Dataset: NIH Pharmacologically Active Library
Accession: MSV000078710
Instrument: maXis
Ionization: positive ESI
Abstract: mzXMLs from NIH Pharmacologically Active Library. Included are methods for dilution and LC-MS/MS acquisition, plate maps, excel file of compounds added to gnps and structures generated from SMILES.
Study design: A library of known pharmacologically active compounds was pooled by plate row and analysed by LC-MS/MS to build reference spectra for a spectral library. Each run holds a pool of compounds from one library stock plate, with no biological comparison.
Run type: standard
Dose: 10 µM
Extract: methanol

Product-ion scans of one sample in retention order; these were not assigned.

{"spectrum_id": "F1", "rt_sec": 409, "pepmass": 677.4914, "mz": [283.056, 307.113, 327.076, 383.140, 384.147, 402.833, 417.940, 439.205, 440.213, 495.267, 496.271, 551.324, 552.329, 567.306, 607.392, 608.377, 663.468, 664.454], "intensity": [8.7, 13.0, 22.1, 38.3, 15.5, 7.7, 7.3, 78.7, 13.0, 100.0, 30.9, 58.6, 30.0, 7.7, 17.0, 10.7, 20.4, 8.0]}

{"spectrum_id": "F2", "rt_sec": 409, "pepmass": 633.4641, "mz": [113.057, 207.131, 220.201, 280.727, 313.755, 437.229, 456.446, 458.442, 460.759, 502.256, 504.310, 523.703, 539.063, 539.160, 579.541, 616.774, 621.141, 633.456], "intensity": [7.2, 6.1, 9.2, 5.2, 4.9, 10.5, 4.5, 6.0, 4.9, 5.8, 6.2, 4.8, 5.2, 4.8, 6.0, 4.4, 4.5, 100.0]}

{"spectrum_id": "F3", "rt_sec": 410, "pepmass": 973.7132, "mz": [137.060, 205.964, 307.215, 309.133, 309.159, 309.200, 311.257, 312.262, 314.242, 316.097, 443.158, 677.985, 685.421, 685.448, 686.420, 686.461, 687.415, 690.611], "intensity": [26.1, 18.4, 18.4, 25.2, 32.1, 21.4, 39.7, 25.2, 19.7, 19.7, 20.1, 19.2, 49.6, 100.0, 29.1, 29.1, 17.9, 19.2]}

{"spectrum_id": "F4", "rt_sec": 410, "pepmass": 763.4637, "mz": [70.926, 180.075, 238.936, 263.958, 399.747, 416.806, 448.251, 495.242, 545.854, 574.349, 658.732, 677.426, 685.440, 686.435, 687.435, 687.502, 725.380, 751.054], "intensity": [18.8, 17.0, 27.5, 17.0, 17.5, 17.9, 22.7, 24.5, 21.0, 24.5, 19.2, 15.7, 100.0, 76.4, 45.8, 18.8, 16.2, 15.7]}

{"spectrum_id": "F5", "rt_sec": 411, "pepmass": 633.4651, "mz": [133.077, 133.986, 136.070, 156.945, 174.103, 265.188, 269.033, 306.845, 317.198, 330.004, 359.653, 390.293, 398.082, 482.310, 502.947, 560.072, 568.710, 625.384], "intensity": [79.2, 81.1, 79.2, 75.5, 66.0, 69.8, 73.6, 100.0, 66.0, 86.8, 69.8, 69.8, 92.5, 66.0, 98.1, 88.7, 66.0, 92.5]}

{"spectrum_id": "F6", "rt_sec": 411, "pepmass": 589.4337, "mz": [177.115, 186.088, 222.912, 250.130, 275.774, 304.128, 312.772, 320.834, 326.301, 346.189, 393.211, 415.356, 420.246, 453.164, 528.903, 540.288, 551.167, 581.118], "intensity": [84.5, 84.5, 69.0, 91.4, 77.6, 100.0, 75.9, 74.2, 81.0, 58.6, 75.9, 58.6, 70.7, 63.8, 69.0, 63.8, 67.2, 62.1]}

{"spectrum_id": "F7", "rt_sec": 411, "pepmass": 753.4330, "mz": [94.070, 133.070, 269.118, 374.959, 424.258, 457.930, 496.292, 644.733, 685.431, 686.444, 692.421, 693.330, 709.383, 710.382, 711.389, 712.382, 713.347, 722.354], "intensity": [14.5, 12.3, 13.9, 13.0, 13.5, 12.0, 12.3, 12.6, 100.0, 25.3, 13.9, 16.0, 20.5, 16.0, 26.5, 16.6, 12.3, 14.5]}

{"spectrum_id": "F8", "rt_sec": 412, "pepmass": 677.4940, "mz": [224.883, 327.071, 359.671, 383.144, 439.202, 440.208, 494.755, 495.265, 496.269, 551.328, 552.331, 602.439, 607.385, 608.384, 608.415, 663.462, 664.511, 677.484], "intensity": [11.0, 13.2, 10.8, 39.2, 46.1, 22.6, 10.0, 100.0, 30.7, 66.6, 17.9, 13.2, 44.1, 12.2, 18.9, 12.2, 10.2, 18.1]}

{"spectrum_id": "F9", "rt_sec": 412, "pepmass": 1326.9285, "mz": [265.941, 439.194, 439.208, 495.258, 498.256, 551.327, 552.334, 585.526, 607.389, 608.388, 609.378, 659.310, 663.455, 664.458, 665.458, 685.410, 686.449, 1027.832], "intensity": [15.1, 15.1, 20.7, 100.0, 14.6, 87.7, 35.3, 14.3, 79.0, 61.6, 27.7, 16.0, 86.0, 56.9, 28.3, 19.6, 22.7, 19.0]}

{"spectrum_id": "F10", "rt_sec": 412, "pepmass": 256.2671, "mz": [64.030, 107.119, 116.107, 127.051, 144.133, 158.149, 160.042, 170.799, 171.099, 172.113, 186.186, 196.116, 198.117, 224.182, 226.908, 242.038, 244.073, 256.266], "intensity": [18.3, 29.0, 21.3, 17.7, 29.0, 26.6, 20.1, 20.7, 22.5, 21.3, 20.1, 23.1, 19.5, 26.6, 26.0, 18.3, 24.3, 100.0]}

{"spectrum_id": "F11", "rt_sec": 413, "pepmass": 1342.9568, "mz": [551.326, 552.329, 607.388, 608.389, 663.450, 664.453, 685.435, 686.438, 687.443], "intensity": [3.8, 4.0, 4.4, 3.2, 11.9, 4.2, 100.0, 37.3, 5.9]}

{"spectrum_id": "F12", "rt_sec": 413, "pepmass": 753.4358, "mz": [94.072, 230.922, 363.077, 489.162, 685.432, 685.524, 686.437, 688.489, 691.413, 691.908, 693.366, 697.342, 708.868, 709.375, 710.378, 711.382, 712.383, 751.032], "intensity": [17.2, 15.6, 18.7, 22.5, 100.0, 20.2, 79.0, 17.6, 17.2, 19.1, 27.5, 17.6, 17.9, 19.8, 29.4, 47.3, 28.6, 17.9]}

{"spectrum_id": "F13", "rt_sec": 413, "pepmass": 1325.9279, "mz": [215.951, 439.187, 440.203, 456.292, 459.248, 495.262, 496.269, 551.333, 552.331, 553.334, 607.391, 608.395, 632.757, 663.450, 664.451, 665.446, 685.426, 686.448], "intensity": [16.3, 13.6, 29.6, 15.5, 14.7, 62.5, 28.0, 70.9, 56.0, 18.8, 78.5, 50.3, 13.0, 100.0, 37.0, 13.9, 21.2, 15.5]}

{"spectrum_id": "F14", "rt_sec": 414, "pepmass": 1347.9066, "mz": [685.435, 686.438, 687.441], "intensity": [100.0, 43.6, 11.7]}

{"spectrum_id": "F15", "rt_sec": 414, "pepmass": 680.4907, "mz": [327.083, 383.134, 384.152, 388.436, 439.205, 440.210, 495.262, 496.265, 497.275, 501.962, 551.330, 552.330, 607.390, 608.375, 609.407, 663.452, 677.475, 678.472], "intensity": [8.7, 27.8, 16.2, 8.6, 79.5, 19.1, 100.0, 50.1, 13.9, 8.6, 85.7, 25.5, 25.3, 13.1, 16.1, 12.1, 37.3, 19.1]}

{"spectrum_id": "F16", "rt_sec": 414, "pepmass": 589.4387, "mz": [182.896, 184.896, 220.931, 231.137, 268.156, 287.841, 297.796, 401.891, 429.328, 458.825, 472.175, 501.872, 544.390, 545.356, 554.364, 558.166, 569.242, 589.430], "intensity": [20.7, 21.7, 22.2, 16.7, 22.2, 14.1, 14.6, 18.7, 22.2, 17.7, 22.7, 21.7, 13.6, 15.7, 23.2, 16.2, 18.7, 100.0]}

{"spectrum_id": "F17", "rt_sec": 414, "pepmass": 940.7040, "mz": [184.888, 238.152, 275.140, 275.161, 276.260, 278.158, 279.213, 282.200, 560.439, 607.413, 632.276, 685.057, 685.435, 685.554, 686.286, 686.434, 687.434, 703.452], "intensity": [8.8, 8.5, 8.8, 7.9, 7.6, 8.7, 10.3, 10.3, 8.3, 9.4, 8.3, 7.8, 100.0, 7.4, 8.1, 38.5, 16.1, 7.2]}

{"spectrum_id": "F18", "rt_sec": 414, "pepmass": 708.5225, "mz": [133.979, 363.175, 380.739, 383.139, 435.823, 438.874, 439.204, 440.192, 495.272, 496.258, 496.594, 514.579, 551.325, 552.338, 577.128, 607.386, 648.479, 664.479], "intensity": [27.0, 27.0, 31.3, 50.3, 29.4, 29.4, 39.3, 37.4, 100.0, 55.8, 27.0, 38.0, 71.8, 47.9, 27.6, 59.5, 32.5, 27.6]}

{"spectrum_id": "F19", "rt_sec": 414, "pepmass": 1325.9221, "mz": [286.327, 375.923, 439.200, 494.445, 495.272, 496.265, 551.328, 552.332, 552.505, 607.391, 608.391, 608.470, 609.406, 642.658, 663.453, 664.453, 666.627, 685.460], "intensity": [13.0, 16.7, 24.8, 13.7, 74.0, 27.9, 62.5, 52.9, 15.4, 64.2, 30.9, 14.5, 15.2, 13.2, 100.0, 99.0, 12.5, 13.2]}

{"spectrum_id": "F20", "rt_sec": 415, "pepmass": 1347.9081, "mz": [685.436, 686.438, 687.440], "intensity": [100.0, 39.9, 12.0]}

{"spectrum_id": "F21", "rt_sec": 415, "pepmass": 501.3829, "mz": [121.108, 162.912, 188.100, 231.080, 264.078, 295.995, 297.161, 301.973, 304.854, 305.164, 310.197, 315.029, 361.028, 369.334, 400.731, 460.233, 499.396, 501.377], "intensity": [7.9, 9.5, 5.5, 7.0, 7.5, 6.2, 6.1, 6.4, 7.5, 8.6, 8.2, 6.4, 6.4, 9.8, 7.0, 6.6, 5.7, 100.0]}

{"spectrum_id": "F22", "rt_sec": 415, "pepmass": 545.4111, "mz": [140.958, 160.993, 163.151, 167.085, 184.884, 214.115, 242.850, 259.191, 265.104, 282.966, 293.150, 347.264, 407.657, 407.749, 437.211, 457.747, 523.853, 535.105], "intensity": [57.1, 66.7, 63.5, 100.0, 61.9, 65.1, 58.7, 57.1, 74.6, 63.5, 60.3, 66.7, 84.1, 57.1, 84.1, 69.8, 61.9, 71.4]}

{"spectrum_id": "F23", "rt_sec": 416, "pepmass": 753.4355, "mz": [94.069, 253.839, 254.182, 265.198, 443.158, 553.207, 553.342, 574.062, 685.432, 686.437, 691.421, 700.568, 709.377, 710.369, 711.373, 711.437, 712.371, 713.363], "intensity": [18.1, 17.7, 19.8, 22.2, 16.5, 22.6, 19.8, 19.4, 100.0, 40.3, 20.2, 19.8, 41.1, 31.9, 57.3, 17.3, 24.6, 16.9]}

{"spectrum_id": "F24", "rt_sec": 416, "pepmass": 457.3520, "mz": [78.068, 107.090, 142.123, 166.103, 166.987, 172.027, 178.019, 184.890, 198.111, 210.072, 238.121, 261.128, 264.013, 295.198, 327.651, 396.312, 412.372, 457.348], "intensity": [12.6, 10.2, 9.9, 11.6, 12.1, 14.8, 13.7, 12.6, 9.4, 15.3, 10.5, 9.4, 10.2, 12.9, 9.7, 12.1, 12.6, 100.0]}

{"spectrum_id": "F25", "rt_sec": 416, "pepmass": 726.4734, "mz": [685.434, 686.439, 687.439, 688.435], "intensity": [100.0, 61.8, 13.7, 4.4]}

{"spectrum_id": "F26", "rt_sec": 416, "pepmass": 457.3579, "mz": [62.892, 126.968, 129.072, 136.044, 154.056, 170.098, 177.897, 211.048, 234.968, 261.117, 285.153, 291.207, 331.216, 335.202, 382.960, 399.369, 427.236, 452.868], "intensity": [77.9, 61.0, 52.6, 67.8, 50.9, 62.7, 61.0, 98.3, 59.3, 47.4, 55.9, 61.0, 66.1, 54.2, 57.6, 67.8, 88.2, 100.0]}

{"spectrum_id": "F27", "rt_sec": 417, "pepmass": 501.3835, "mz": [96.089, 155.929, 161.129, 249.985, 254.191, 261.153, 266.740, 274.183, 279.152, 287.119, 302.146, 303.129, 311.039, 371.188, 412.946, 415.271, 456.237, 499.214], "intensity": [70.2, 63.8, 65.9, 97.8, 85.1, 55.3, 100.0, 65.9, 91.4, 61.7, 93.6, 70.2, 57.4, 48.9, 97.8, 53.2, 61.7, 80.9]}

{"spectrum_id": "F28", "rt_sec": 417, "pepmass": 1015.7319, "mz": [186.124, 192.107, 281.207, 305.142, 312.132, 354.260, 461.823, 502.314, 573.748, 638.035, 682.387, 685.433, 686.435, 687.440, 688.452, 691.997, 710.905, 725.825], "intensity": [7.2, 6.1, 6.4, 5.8, 5.9, 5.6, 6.0, 5.5, 5.9, 5.5, 5.5, 100.0, 39.4, 28.2, 9.5, 6.3, 5.4, 5.6]}

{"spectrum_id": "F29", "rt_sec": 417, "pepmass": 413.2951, "mz": [65.020, 121.955, 144.865, 147.114, 160.060, 178.123, 217.111, 246.845, 269.020, 297.882, 305.032, 312.076, 319.047, 323.059, 363.062, 369.246, 388.985, 397.883], "intensity": [49.4, 63.9, 56.6, 100.0, 32.5, 53.0, 39.8, 38.6, 57.9, 47.0, 54.2, 44.6, 38.6, 36.1, 48.2, 45.8, 35.0, 42.2]}

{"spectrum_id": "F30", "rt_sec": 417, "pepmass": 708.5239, "mz": [133.105, 307.099, 381.298, 383.136, 384.149, 391.746, 439.200, 440.071, 495.267, 496.261, 496.272, 551.328, 552.337, 554.331, 607.393, 608.446, 663.453, 687.478], "intensity": [38.1, 52.5, 38.8, 77.0, 49.6, 36.0, 100.0, 36.0, 79.2, 36.0, 37.4, 97.1, 56.1, 36.7, 80.6, 40.3, 50.3, 37.4]}

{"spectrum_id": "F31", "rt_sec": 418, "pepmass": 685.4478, "mz": [383.126, 384.139, 440.212, 496.272, 497.285, 553.332], "intensity": [78.4, 78.4, 88.6, 92.4, 100.0, 77.2]}

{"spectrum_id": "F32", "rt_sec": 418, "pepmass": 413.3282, "mz": [147.121, 159.117, 187.092, 196.108, 248.989, 269.023, 287.042, 288.865, 295.133, 298.345, 302.959, 305.039, 312.075, 329.075, 343.089, 345.741, 353.388, 404.925], "intensity": [100.0, 26.7, 41.8, 30.8, 45.2, 47.9, 61.0, 28.8, 28.8, 34.2, 28.1, 26.0, 31.5, 28.1, 28.1, 25.4, 31.5, 34.9]}

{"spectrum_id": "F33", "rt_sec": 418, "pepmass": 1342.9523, "mz": [495.266, 551.332, 552.327, 607.394, 608.392, 663.455, 664.456, 685.435, 686.438, 687.439], "intensity": [4.8, 3.4, 3.5, 6.0, 3.4, 10.4, 4.3, 100.0, 26.8, 3.1]}

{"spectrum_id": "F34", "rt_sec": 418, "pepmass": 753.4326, "mz": [95.072, 305.184, 367.222, 420.271, 424.270, 495.260, 575.255, 591.368, 631.466, 685.436, 686.444, 693.333, 695.361, 709.239, 709.367, 710.394, 711.385, 750.514], "intensity": [21.2, 14.7, 18.9, 15.6, 14.7, 15.6, 15.3, 21.8, 14.7, 100.0, 39.1, 19.2, 20.2, 15.3, 23.4, 18.9, 34.2, 14.7]}

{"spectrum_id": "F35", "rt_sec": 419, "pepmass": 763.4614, "mz": [100.072, 102.095, 133.983, 147.125, 397.189, 440.205, 467.804, 564.371, 615.296, 619.391, 685.435, 686.437, 686.513, 687.449, 688.450, 755.757, 759.475, 760.124], "intensity": [16.3, 16.3, 16.7, 20.5, 18.8, 22.6, 17.6, 18.0, 15.9, 17.2, 100.0, 79.5, 16.3, 27.2, 26.0, 17.2, 16.7, 18.4]}

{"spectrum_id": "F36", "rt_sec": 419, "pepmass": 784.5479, "mz": [77.090, 120.105, 122.097, 123.092, 124.041, 363.217, 495.261, 496.269, 551.323, 552.350, 553.347, 607.370, 685.438, 686.430, 686.450, 751.021, 781.514, 781.553], "intensity": [16.3, 12.5, 100.0, 22.9, 14.0, 15.7, 27.9, 13.6, 15.1, 14.8, 12.5, 23.4, 45.4, 23.1, 17.8, 13.4, 15.4, 16.0]}

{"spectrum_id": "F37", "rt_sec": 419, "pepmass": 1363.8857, "mz": [143.095, 163.103, 293.685, 393.165, 495.268, 565.094, 607.384, 617.193, 663.467, 685.434, 686.440, 701.403, 702.411, 703.402, 704.416, 708.508, 724.099, 1215.806], "intensity": [16.1, 16.4, 15.5, 14.9, 12.7, 14.9, 17.0, 16.7, 30.6, 15.5, 16.1, 100.0, 45.2, 32.5, 14.2, 19.5, 13.3, 14.6]}

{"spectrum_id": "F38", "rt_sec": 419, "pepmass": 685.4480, "mz": [383.140, 439.188, 496.263, 497.268, 552.325, 609.400, 682.444, 683.424, 683.438], "intensity": [61.4, 41.8, 59.3, 100.0, 60.9, 43.4, 41.3, 43.9, 42.8]}

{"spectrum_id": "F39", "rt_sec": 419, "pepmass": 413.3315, "mz": [105.046, 132.087, 147.119, 161.126, 163.149, 251.016, 252.019, 264.793, 269.020, 286.313, 287.027, 288.036, 306.054, 313.074, 325.090, 332.209, 371.157, 396.407], "intensity": [98.0, 59.6, 88.5, 84.6, 63.4, 92.3, 76.9, 84.6, 80.8, 100.0, 67.3, 76.9, 69.2, 75.0, 71.1, 63.4, 80.8, 63.4]}

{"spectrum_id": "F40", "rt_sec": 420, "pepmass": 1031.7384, "mz": [124.844, 145.836, 283.957, 309.195, 322.780, 353.227, 368.072, 369.262, 369.296, 370.114, 370.261, 370.299, 371.265, 374.298, 375.321, 675.426, 685.424, 699.914], "intensity": [6.4, 7.5, 6.5, 6.2, 7.3, 8.0, 5.8, 58.9, 100.0, 6.0, 33.9, 18.3, 8.8, 11.8, 6.0, 7.0, 6.0, 6.2]}

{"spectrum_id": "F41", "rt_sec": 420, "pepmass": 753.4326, "mz": [90.100, 147.113, 240.921, 321.258, 495.255, 685.440, 686.438, 687.451, 693.342, 693.354, 694.320, 694.353, 696.329, 709.383, 710.388, 711.368, 712.361, 712.384], "intensity": [15.9, 15.6, 19.1, 15.6, 19.4, 100.0, 42.0, 24.4, 16.3, 35.3, 25.4, 18.0, 24.0, 51.2, 47.3, 56.2, 20.8, 16.6]}

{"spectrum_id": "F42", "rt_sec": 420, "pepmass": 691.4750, "mz": [307.102, 309.794, 364.294, 383.123, 383.150, 466.784, 551.332, 572.965, 607.397, 638.723, 669.445, 686.155, 686.494, 687.437, 688.444, 689.050, 689.446, 691.470], "intensity": [13.3, 14.2, 12.1, 15.1, 12.1, 16.3, 12.1, 15.1, 30.5, 13.0, 14.2, 14.2, 15.4, 52.1, 100.0, 13.0, 59.8, 54.4]}

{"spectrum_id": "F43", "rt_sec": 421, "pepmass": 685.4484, "mz": [384.148, 440.207, 441.212, 497.268, 554.315, 670.459], "intensity": [99.2, 98.3, 100.0, 88.3, 94.1, 76.5]}

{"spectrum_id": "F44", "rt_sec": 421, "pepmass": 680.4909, "mz": [147.115, 307.110, 327.075, 383.142, 384.147, 439.201, 440.211, 441.208, 495.264, 496.267, 551.326, 552.328, 553.326, 607.384, 608.393, 609.416, 663.437, 664.458], "intensity": [9.4, 7.9, 19.7, 42.3, 13.4, 58.6, 27.4, 6.6, 100.0, 61.1, 77.5, 24.8, 9.1, 43.4, 16.0, 6.3, 13.2, 8.1]}

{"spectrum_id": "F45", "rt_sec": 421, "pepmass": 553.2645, "mz": [128.958, 158.966, 216.920, 221.147, 225.050, 227.046, 259.928, 268.987, 419.169, 420.209, 421.013, 436.196, 440.004, 453.058, 465.237, 499.164, 530.309, 551.410], "intensity": [55.2, 64.1, 70.1, 74.6, 61.2, 59.7, 61.2, 59.7, 94.0, 56.7, 61.2, 67.2, 62.7, 59.7, 70.1, 59.7, 100.0, 73.1]}

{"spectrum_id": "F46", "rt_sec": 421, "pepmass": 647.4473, "mz": [147.115, 263.289, 299.818, 343.159, 348.165, 360.891, 368.967, 377.862, 391.717, 400.742, 422.803, 486.831, 554.583, 555.084, 559.365, 642.662, 645.430, 645.476], "intensity": [54.4, 94.7, 59.6, 49.1, 93.0, 47.4, 57.9, 100.0, 54.4, 100.0, 77.2, 66.7, 52.6, 57.9, 57.9, 84.2, 56.1, 56.1]}

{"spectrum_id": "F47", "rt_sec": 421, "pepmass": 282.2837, "mz": [76.913, 126.086, 131.074, 141.182, 150.026, 156.885, 184.108, 185.122, 188.002, 196.110, 215.010, 217.888, 240.165, 240.760, 254.111, 264.129, 280.200], "intensity": [81.2, 79.2, 71.7, 45.3, 84.9, 54.7, 94.3, 69.8, 77.3, 86.8, 100.0, 58.5, 77.3, 49.0, 56.6, 32.1, 67.9]}

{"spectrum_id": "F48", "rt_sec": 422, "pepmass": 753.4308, "mz": [447.144, 495.264, 505.198, 551.323, 577.357, 685.438, 686.438, 687.897, 693.339, 706.299, 708.756, 709.379, 710.364, 711.375, 711.432, 712.379, 714.378, 751.495], "intensity": [24.7, 23.2, 25.8, 24.7, 23.2, 100.0, 91.1, 25.8, 26.8, 23.7, 23.2, 72.1, 53.2, 30.0, 23.7, 40.5, 23.7, 38.4]}

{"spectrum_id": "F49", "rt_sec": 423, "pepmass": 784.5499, "mz": [119.876, 122.097, 123.095, 131.071, 277.180, 365.005, 413.747, 439.201, 440.208, 495.266, 551.315, 607.376, 645.067, 685.434, 686.440, 699.404, 747.413, 783.022], "intensity": [12.4, 100.0, 19.0, 14.0, 13.2, 11.4, 17.2, 11.4, 16.7, 25.1, 12.2, 14.8, 14.6, 36.8, 22.2, 11.6, 12.4, 14.0]}

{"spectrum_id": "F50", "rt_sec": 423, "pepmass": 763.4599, "mz": [346.785, 422.198, 447.323, 479.704, 495.304, 500.246, 552.182, 608.414, 631.421, 648.296, 683.099, 685.441, 686.430, 687.430, 715.464, 725.363, 726.752, 760.541], "intensity": [14.5, 15.2, 14.9, 14.5, 15.2, 14.2, 15.6, 15.9, 13.5, 16.3, 19.4, 100.0, 71.6, 22.5, 14.2, 16.6, 18.7, 21.4]}

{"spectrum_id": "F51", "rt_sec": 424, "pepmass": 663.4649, "mz": [147.116, 251.044, 307.110, 327.079, 328.081, 383.140, 384.144, 439.202, 440.206, 441.211, 495.265, 496.268, 497.270, 551.327, 552.329, 553.331, 607.387, 608.392], "intensity": [5.3, 7.2, 7.6, 34.4, 4.7, 70.5, 20.1, 87.7, 26.8, 5.3, 100.0, 37.6, 7.9, 39.2, 16.5, 4.4, 12.5, 5.3]}

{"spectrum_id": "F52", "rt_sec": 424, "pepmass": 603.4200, "mz": [141.966, 158.016, 180.094, 213.106, 233.150, 283.941, 398.892, 403.960, 415.206, 464.496, 487.671, 517.350, 540.232, 584.707, 593.984, 600.458, 601.346, 601.458], "intensity": [73.8, 100.0, 86.9, 72.1, 68.9, 68.9, 55.7, 73.8, 70.5, 57.4, 88.5, 55.7, 85.2, 85.2, 73.8, 70.5, 73.8, 75.4]}

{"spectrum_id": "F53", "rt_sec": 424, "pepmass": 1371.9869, "mz": [356.185, 470.861, 495.256, 496.266, 551.328, 552.339, 553.317, 607.389, 608.383, 662.988, 663.451, 664.454, 665.456, 685.436, 702.398, 706.570, 708.505, 709.519], "intensity": [15.2, 13.8, 26.6, 16.4, 47.3, 13.3, 13.8, 73.1, 25.2, 12.6, 100.0, 74.1, 33.7, 21.1, 18.3, 12.6, 15.9, 20.0]}

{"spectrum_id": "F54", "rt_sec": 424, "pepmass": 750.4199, "mz": [372.919, 528.427, 552.322, 587.121, 594.091, 596.543, 603.583, 682.428, 685.432, 685.822, 686.437, 692.400, 693.328, 695.345, 696.348, 709.371, 710.382, 711.377], "intensity": [24.5, 20.3, 19.1, 21.6, 21.6, 22.0, 17.4, 19.1, 82.6, 18.7, 46.9, 18.3, 21.6, 43.2, 19.5, 100.0, 49.0, 49.4]}

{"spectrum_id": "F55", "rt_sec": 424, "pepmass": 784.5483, "mz": [107.075, 122.096, 123.103, 124.087, 297.301, 301.126, 358.269, 383.152, 430.376, 439.228, 454.262, 507.883, 552.313, 607.398, 663.455, 685.446, 747.406, 748.386], "intensity": [14.2, 100.0, 15.9, 36.0, 15.2, 13.5, 14.5, 15.6, 15.9, 14.9, 19.7, 13.5, 13.1, 19.0, 13.5, 28.0, 24.2, 13.8]}

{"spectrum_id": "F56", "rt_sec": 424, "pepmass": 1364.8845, "mz": [225.107, 226.948, 441.797, 495.270, 551.330, 558.659, 577.702, 607.383, 608.409, 654.468, 663.331, 663.437, 664.472, 685.443, 701.150, 701.412, 702.412, 703.411], "intensity": [16.2, 13.0, 16.2, 19.4, 25.1, 15.9, 14.9, 20.6, 15.2, 15.9, 14.3, 18.1, 14.6, 18.1, 14.0, 100.0, 31.7, 47.3]}

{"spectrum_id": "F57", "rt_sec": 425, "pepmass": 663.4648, "mz": [251.046, 307.111, 327.078, 328.081, 383.141, 384.142, 385.149, 439.203, 440.206, 441.212, 495.265, 496.269, 497.272, 551.328, 552.327, 553.335, 607.390, 608.396], "intensity": [7.8, 6.7, 42.8, 11.8, 72.6, 21.5, 4.0, 89.1, 29.0, 4.4, 100.0, 35.8, 6.8, 42.8, 15.1, 4.7, 16.8, 9.6]}

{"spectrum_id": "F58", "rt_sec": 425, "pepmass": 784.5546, "mz": [107.073, 122.098, 123.093, 124.052, 124.089, 251.725, 328.083, 423.025, 423.263, 439.192, 495.291, 496.257, 552.329, 609.435, 631.356, 685.433, 686.413, 687.399], "intensity": [17.9, 100.0, 21.0, 17.9, 22.8, 17.4, 17.4, 17.9, 23.2, 17.9, 19.2, 33.0, 18.3, 20.5, 20.5, 21.9, 29.0, 26.3]}

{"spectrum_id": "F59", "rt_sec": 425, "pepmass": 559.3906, "mz": [123.112, 174.129, 187.143, 228.082, 284.897, 312.149, 326.301, 343.816, 412.223, 413.242, 423.799, 454.356, 485.673, 495.277, 511.279, 511.590, 513.371, 513.464], "intensity": [74.0, 70.4, 50.0, 85.2, 59.3, 74.0, 57.4, 72.2, 74.0, 55.6, 48.1, 46.3, 72.2, 50.0, 61.1, 100.0, 66.7, 66.7]}

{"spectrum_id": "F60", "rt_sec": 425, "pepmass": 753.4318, "mz": [201.157, 351.069, 495.277, 553.347, 563.350, 607.393, 683.460, 685.430, 686.435, 687.443, 688.426, 695.350, 696.331, 709.379, 710.391, 711.371, 711.385, 712.382], "intensity": [15.2, 12.1, 12.6, 12.4, 13.9, 12.4, 13.1, 100.0, 41.2, 18.8, 15.7, 16.5, 15.0, 46.7, 35.8, 25.5, 46.4, 40.2]}
